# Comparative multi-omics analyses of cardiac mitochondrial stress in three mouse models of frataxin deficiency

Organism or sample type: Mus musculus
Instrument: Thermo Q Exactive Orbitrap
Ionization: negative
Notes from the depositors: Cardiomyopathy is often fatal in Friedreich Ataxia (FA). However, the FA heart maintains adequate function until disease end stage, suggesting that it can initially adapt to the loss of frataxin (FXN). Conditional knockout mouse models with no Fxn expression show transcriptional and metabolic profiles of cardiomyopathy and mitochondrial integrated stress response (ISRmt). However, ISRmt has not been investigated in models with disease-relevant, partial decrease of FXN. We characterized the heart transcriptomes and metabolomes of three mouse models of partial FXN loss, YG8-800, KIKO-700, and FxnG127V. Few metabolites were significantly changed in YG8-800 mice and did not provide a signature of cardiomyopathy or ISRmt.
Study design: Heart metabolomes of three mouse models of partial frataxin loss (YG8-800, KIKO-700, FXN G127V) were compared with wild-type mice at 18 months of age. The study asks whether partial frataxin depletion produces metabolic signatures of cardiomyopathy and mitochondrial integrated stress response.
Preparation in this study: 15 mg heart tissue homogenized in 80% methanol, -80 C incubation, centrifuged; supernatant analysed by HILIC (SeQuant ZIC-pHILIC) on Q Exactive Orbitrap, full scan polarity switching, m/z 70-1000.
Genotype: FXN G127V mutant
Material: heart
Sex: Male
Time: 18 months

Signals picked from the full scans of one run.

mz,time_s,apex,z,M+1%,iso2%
124.001,628,6.5e5,-,-,-
874.594,628,1.4e5,-,-,-
249.022,629,2.9e7,-,-,-
251.018,629,2.5e6,1,4,3
874.093,629,7.6e5,1,42,35
999.107,629,3.7e5,-,-,-
374.036,629,2.9e5,-,-,-
811.586,629,1.4e5,-,-,-
124.007,630,2.7e8,1,0,5
499.051,630,3.8e6,1,11,19
125.006,630,2.2e6,-,-,-
624.065,630,1.3e6,1,18,23
125.004,630,9.1e5,-,-,-
749.079,630,9.1e5,1,22,30
251.026,630,3.5e5,-,-,-
936.600,630,1.9e5,1,91,43
125.010,632,6.1e6,1,0,6
250.020,632,2.5e5,-,-,-
812.585,632,1.4e5,1,45,-
106.981,632,1.4e5,-,-,-
124.012,633,2.2e6,1,12,1
124.002,633,1.9e6,-,-,-
250.025,633,1.1e6,-,-,-
124.013,633,9.3e5,-,-,-
124.044,633,7.9e5,-,-,-
206.010,633,2.1e5,-,-,-
112.054,633,1.6e5,-,-,-
249.033,633,1.6e5,-,-,-
145.062,634,4.9e7,1,0,1
146.065,634,2.8e6,1,12,-
270.076,634,6.1e5,-,-,-
146.059,634,3.8e5,-,-,-
403.555,634,2.0e5,2,29,-
127.051,635,1.6e6,1,5,-
79.957,635,1.3e6,-,-,-
116.035,635,6.0e5,-,-,-
100.004,635,1.4e5,-,-,-
291.131,635,1.3e5,-,-,-
145.055,636,3.0e5,-,-,-
125.035,636,2.0e5,-,-,-
214.048,636,1.3e5,-,-,-
129.019,637,7.0e5,-,-,-
88.004,639,1.1e6,1,3,-
89.024,640,7.1e6,-,-,-
133.052,640,3.1e5,-,-,-
75.009,641,7.1e5,-,-,-
114.019,641,2.6e5,-,-,-
343.124,643,1.2e5,-,-,-
468.139,645,3.4e5,1,19,-
119.976,645,2.5e5,-,-,-
89.024,646,7.3e6,-,-,-
74.025,646,2.6e6,-,-,-
181.038,646,2.5e5,-,-,-
787.115,647,4.0e5,1,26,10
181.966,647,2.3e5,-,-,-
307.115,647,1.4e5,1,15,-
379.101,648,8.6e5,1,14,33
110.025,648,3.1e5,-,-,-
350.114,648,2.1e5,-,-,-
135.030,650,5.2e5,1,6,-
136.891,650,3.1e5,-,-,-
167.023,650,2.7e5,-,-,-
111.020,650,2.7e5,-,-,-
133.014,650,1.4e5,-,-,-
95.025,650,1.2e5,-,-,-
131.046,651,9.9e6,1,4,-
195.051,651,2.0e6,1,7,1
662.101,651,1.6e6,1,25,6
129.019,651,1.4e6,-,-,-
134.895,651,9.1e5,-,-,-
113.036,651,9.0e5,1,5,-
179.056,651,6.6e5,1,6,-
226.996,651,4.8e5,1,8,33
173.009,651,4.7e5,1,8,-
209.030,651,1.9e5,-,-,-
137.986,651,1.6e5,-,-,-
163.025,651,1.3e5,-,-,-
331.072,651,1.3e5,-,-,-
311.038,651,1.3e5,-,-,-
211.001,651,1.3e5,-,-,-
698.078,652,1.2e6,1,24,33
540.053,652,7.9e5,1,16,4
114.020,652,5.9e5,1,5,-
576.030,652,4.2e5,1,17,27
720.060,653,1.8e5,1,27,33
125.001,653,1.4e5,-,-,-
132.954,653,1.1e5,-,-,-
74.025,654,3.7e6,-,-,-
208.934,654,1.1e6,-,-,-
210.931,654,4.8e5,-,-,-
130.957,654,3.0e5,-,-,-
124.040,654,2.2e5,-,-,-
146.046,654,1.8e5,-,-,-
209.934,654,1.2e5,-,-,-
104.035,656,4.3e6,1,4,-
225.099,656,2.1e6,1,11,-
96.970,656,2.0e6,1,2,36
165.040,656,1.9e6,1,6,-
377.085,656,1.1e6,1,15,32
154.062,656,5.1e5,-,-,-
